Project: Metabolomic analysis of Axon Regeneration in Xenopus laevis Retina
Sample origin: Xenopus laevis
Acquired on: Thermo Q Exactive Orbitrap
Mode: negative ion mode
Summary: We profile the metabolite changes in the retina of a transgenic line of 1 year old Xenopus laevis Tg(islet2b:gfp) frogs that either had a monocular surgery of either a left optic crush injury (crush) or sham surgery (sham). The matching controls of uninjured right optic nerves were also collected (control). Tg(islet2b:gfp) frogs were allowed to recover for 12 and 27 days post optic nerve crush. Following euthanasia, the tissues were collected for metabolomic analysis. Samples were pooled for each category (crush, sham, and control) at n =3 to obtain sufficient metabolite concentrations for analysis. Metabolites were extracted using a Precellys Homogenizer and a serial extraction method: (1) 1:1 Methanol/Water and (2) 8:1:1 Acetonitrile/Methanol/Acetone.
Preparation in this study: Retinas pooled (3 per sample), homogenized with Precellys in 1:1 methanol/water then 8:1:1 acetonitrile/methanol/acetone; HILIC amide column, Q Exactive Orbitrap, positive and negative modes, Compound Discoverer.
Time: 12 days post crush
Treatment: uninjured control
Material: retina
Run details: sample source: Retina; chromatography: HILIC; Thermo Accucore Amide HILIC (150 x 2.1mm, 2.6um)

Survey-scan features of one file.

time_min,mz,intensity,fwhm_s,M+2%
1.34,189.8575,6.8e4,3,-
1.34,105.9593,3.6e4,13,-
1.34,102.9557,9.0e3,3,-
1.34,247.8504,3.7e3,7,-
1.34,212.8984,3.2e3,19,-
1.34,387.0263,3.0e3,30,-
1.34,161.8838,2.9e3,17,-
1.36,178.8798,6.8e4,10,-
1.36,82.9706,6.6e4,14,-
1.36,164.0040,5.6e4,10,-
1.36,68.9944,3.5e4,21,-
1.36,194.9881,3.3e4,15,-
1.36,138.0046,2.9e4,4,-
1.36,172.0911,2.9e4,5,-
1.36,172.0836,2.7e4,19,-
1.36,98.9056,2.3e4,46,-
1.36,128.9586,2.2e4,5,-
1.36,187.8937,1.8e4,20,-
1.36,165.9022,1.6e4,36,-
1.36,91.0011,1.6e4,9,-
1.36,139.8960,1.3e4,23,-
1.36,91.0039,1.0e4,6,-
1.36,214.8796,9.4e3,4,-
1.36,384.9359,8.7e3,4,-
1.36,169.8344,8.3e3,32,-
1.36,126.9036,4.1e3,22,-
1.37,326.8303,4.8e3,16,-
1.37,201.8969,4.3e3,64,-
1.37,230.8275,4.0e3,23,-
1.37,87.7137,3.9e3,10,-
1.37,189.8371,3.7e3,8,-
1.37,271.9845,3.7e3,24,-
1.37,245.9474,3.4e3,6,-
1.37,265.8512,3.4e3,7,-
1.37,512.2955,3.4e3,17,-
1.37,332.1232,3.1e3,8,-
1.42,248.9606,5.5e4,4,-
1.42,128.9586,3.8e4,3,-
1.42,129.9749,3.4e4,4,-
1.42,146.9377,2.9e4,5,-
1.42,316.9483,2.7e4,4,-
1.42,102.9556,1.4e4,6,-
1.42,134.8681,1.2e4,7,-
1.42,384.9358,1.2e4,6,-
1.42,258.9160,1.2e4,7,-
1.42,264.9347,1.1e4,10,-
1.42,146.9651,1.0e4,12,-
1.42,126.8800,9.8e3,4,-
1.42,145.9408,8.8e3,4,-
1.42,181.8993,6.5e3,18,-
1.42,159.8444,4.6e3,19,-
1.42,134.9060,4.4e3,20,-
1.42,288.0880,4.3e3,12,-
1.42,172.1474,4.2e3,17,-
1.42,132.9077,4.2e3,6,-
1.42,115.0025,3.9e3,12,-
1.42,216.8767,3.7e3,32,-
1.42,182.8994,3.3e3,26,-
1.42,135.9119,3.2e3,6,-
1.44,125.8991,6.9e4,21,-
1.44,189.8575,6.7e4,5,-
1.44,190.9999,4.2e4,23,-
1.44,136.9088,1.3e4,4,-
1.44,226.8014,1.1e4,21,-
1.44,174.0877,8.8e3,8,-
1.44,259.8164,7.2e3,4,-
1.44,174.8642,6.1e3,15,-
1.44,241.7907,5.4e3,8,-
1.44,222.7974,4.3e3,17,-
1.44,266.0704,4.2e3,13,-
1.44,224.7953,3.3e3,41,-
1.48,189.8918,6.9e3,16,-
1.49,107.9927,3.7e4,22,-
1.49,104.9527,9.2e3,7,-
1.51,164.0040,6.1e4,4,-
1.51,172.0835,3.5e4,10,-
1.51,134.8671,3.4e4,10,-
1.51,132.8641,1.9e4,16,-
1.51,132.8634,1.2e4,9,-
1.51,163.8386,1.1e4,6,-
1.51,172.1102,1.0e4,5,-
1.51,134.8803,7.1e3,16,-
1.51,155.8765,6.9e3,14,-
1.51,132.8828,6.4e3,14,-
1.51,228.8294,5.5e3,29,-
1.51,251.1150,4.0e3,44,-
1.51,256.0211,3.4e3,13,-
1.51,118.9914,3.3e3,70,-
1.51,373.2148,3.3e3,29,-
1.51,87.7189,3.3e3,8,-
1.51,87.7181,3.2e3,19,-
1.51,395.1757,3.1e3,17,-
1.51,323.0137,3.1e3,55,-
1.55,105.9593,4.5e4,15,-
1.55,193.8150,4.2e4,26,-
1.55,137.0081,4.0e4,4,-
1.55,134.8615,3.3e4,7,-
1.55,186.0014,3.3e4,17,-
1.55,102.9556,2.6e4,5,-
1.55,132.8641,2.2e4,12,-
